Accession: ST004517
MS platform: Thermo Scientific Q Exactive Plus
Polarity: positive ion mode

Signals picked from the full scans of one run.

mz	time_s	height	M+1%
641.882	561	1.5e6	62
635.372	561	1.2e6	66
633.369	561	8.3e5	56
471.261	561	5.5e5	44
433.933	562	1.5e6	60
428.257	562	1.4e6	72
422.582	562	8.3e5	70
279.180	562	8.5e5	15
296.207	562	6.0e5	14
607.296	563	9.3e5	33
436.930	563	7.6e5	-
708.401	564	9.2e5	35
594.275	564	8.3e5	32
678.919	566	2.4e6	60
670.406	566	1.3e6	67
672.409	566	3.0e6	69
508.298	566	2.8e6	46
448.609	566	2.3e6	55
442.933	566	1.9e6	71
437.257	566	1.5e6	55
663.895	566	1.2e6	75
657.385	566	1.1e6	57
655.382	566	7.2e5	69
510.301	567	2.8e6	54
501.788	567	1.2e6	46
493.274	567	5.1e5	48
136.022	568	1.8e6	7
444.268	568	9.7e5	59
451.605	568	7.4e5	-
445.929	568	5.6e5	89
495.278	568	5.2e5	56
343.166	570	5.5e5	-
480.626	570	5.3e5	64
700.932	570	2.2e6	59
692.418	570	1.3e6	61
613.300	570	9.8e5	38
694.421	571	2.3e6	66
463.284	571	2.3e6	70
457.608	571	2.2e6	65
451.933	571	1.6e6	70
679.398	571	9.5e5	75
685.908	571	8.2e5	72
677.395	571	4.8e5	81
528.333	571	4.6e5	73
458.944	572	9.7e5	69
651.322	572	9.0e5	36
530.311	573	2.3e6	51
638.302	573	8.6e5	32
466.280	573	8.1e5	-
752.427	573	7.8e5	41
385.231	573	7.3e5	37
460.605	573	5.8e5	74
532.314	574	2.6e6	50
523.801	574	8.4e5	52
731.458	574	2.7e6	71
722.945	574	8.8e5	76
472.283	576	2.2e6	66
477.959	576	2.1e6	73
466.608	576	1.4e6	72
716.434	576	1.2e6	73
707.921	576	4.7e5	63
473.619	577	1.3e6	66
568.275	577	5.0e5	-
701.410	577	4.7e5	72
480.955	578	7.9e5	-
291.170	578	6.4e5	22
475.280	578	4.9e5	68
560.837	578	4.3e6	52
552.324	578	2.3e6	55
753.471	579	2.1e6	79
744.958	579	6.8e5	80
554.327	580	2.2e6	55
545.814	580	9.1e5	58
695.348	580	7.1e5	33
537.300	580	5.0e5	53
492.635	581	2.4e6	64
486.959	581	2.2e6	72
481.283	581	1.7e6	74
407.244	581	1.3e6	37
488.294	581	1.3e6	64
738.448	581	1.2e6	63
538.337	581	5.1e5	-
796.453	581	4.7e5	37
682.328	582	6.9e5	34
388.160	582	4.7e5	-
495.631	582	6.3e5	-
489.955	582	5.9e5	57
775.484	583	1.4e6	79
582.850	584	3.7e6	61
574.337	584	2.0e6	52
343.191	584	6.0e5	38
501.634	585	2.4e6	74
507.310	585	2.3e6	75
495.959	585	1.7e6	78
576.340	586	2.3e6	52
567.827	586	8.5e5	55
291.170	586	8.0e5	18
760.461	586	6.5e5	78
504.631	586	5.2e5	86
502.969	586	1.3e6	72
510.306	586	7.3e5	-
497.294	586	4.9e5	70
797.497	587	1.3e6	81
520.650	588	4.5e6	76
739.374	588	5.3e5	44
429.257	589	1.6e6	41
726.354	589	6.8e5	30
782.473	589	6.3e5	77
466.316	589	6.3e5	-
604.863	590	3.1e6	60
516.309	590	2.3e6	82
521.985	590	2.2e6	78
596.350	590	1.8e6	56
510.634	590	1.8e6	71
511.969	590	4.7e5	72
517.645	590	1.3e6	73
524.981	590	7.1e5	-
535.325	591	4.1e6	83
598.353	591	2.0e6	53
819.510	591	9.9e5	80
432.186	591	8.6e5	20
589.840	591	7.6e5	48
365.204	592	1.1e6	35
409.230	592	5.8e5	31
536.660	594	2.2e6	75
530.985	594	2.0e6	88
525.309	594	1.7e6	82
442.316	594	8.6e5	21
804.486	594	5.1e5	69
371.258	594	4.9e5	24
800.426	594	3.8e6	43
626.876	594	2.5e6	61
429.605	594	1.4e6	70
618.363	594	1.3e6	68
539.656	594	6.1e5	-
423.929	594	6.0e5	78
783.400	594	4.9e5	30
533.981	594	4.8e5	83
550.000	595	4.5e6	84
532.320	595	1.3e6	80
841.523	595	8.0e5	83
293.196	595	6.6e5	18
526.644	595	5.5e5	72
620.366	596	1.9e6	62
451.270	596	1.9e6	38
611.853	596	7.7e5	52
770.380	596	5.3e5	40
551.336	597	2.1e6	81
539.985	597	1.5e6	79
545.660	598	1.9e6	82
546.995	598	1.2e6	83
554.332	598	6.1e5	-
546.353	598	5.3e5	-
548.657	598	4.7e5	63
332.207	598	4.6e5	-
444.280	599	4.3e6	70
564.676	599	3.7e6	86
648.889	599	2.1e6	61
387.217	599	1.4e6	39
640.376	599	1.2e6	57
438.605	599	1.2e6	71
476.212	599	9.9e5	23
432.929	599	8.3e5	69
423.759	599	8.1e5	-
863.536	599	8.0e5	78
429.261	599	7.5e5	26
424.305	599	7.4e5	26
424.010	599	6.0e5	-
428.266	599	5.9e5	-
378.704	599	5.7e5	46
427.254	599	5.5e5	53
428.016	599	5.4e5	63
541.319	599	4.9e5	65
432.272	599	4.7e5	-
389.268	600	9.2e5	26
431.244	601	3.1e6	42
844.453	601	3.0e6	41
566.011	601	2.0e6	84
560.336	601	1.8e6	85
422.730	601	1.6e6	34
554.661	601	1.4e6	88
414.217	601	1.0e6	51
633.866	601	5.4e5	64
555.350	601	5.0e5	-
642.379	602	1.6e6	60
434.265	602	4.7e5	68
585.027	602	4.1e6	88
579.351	602	3.1e6	84
473.283	602	1.7e6	46
452.043	602	1.3e6	-
451.792	602	1.2e6	53
434.765	602	1.1e6	43
435.016	602	9.5e5	-
439.273	602	9.5e5	-
439.022	602	9.4e5	53
443.279	602	7.4e5	51
447.535	602	6.6e5	42
443.530	602	6.3e5	-
885.549	602	6.2e5	76
447.786	602	6.1e5	-
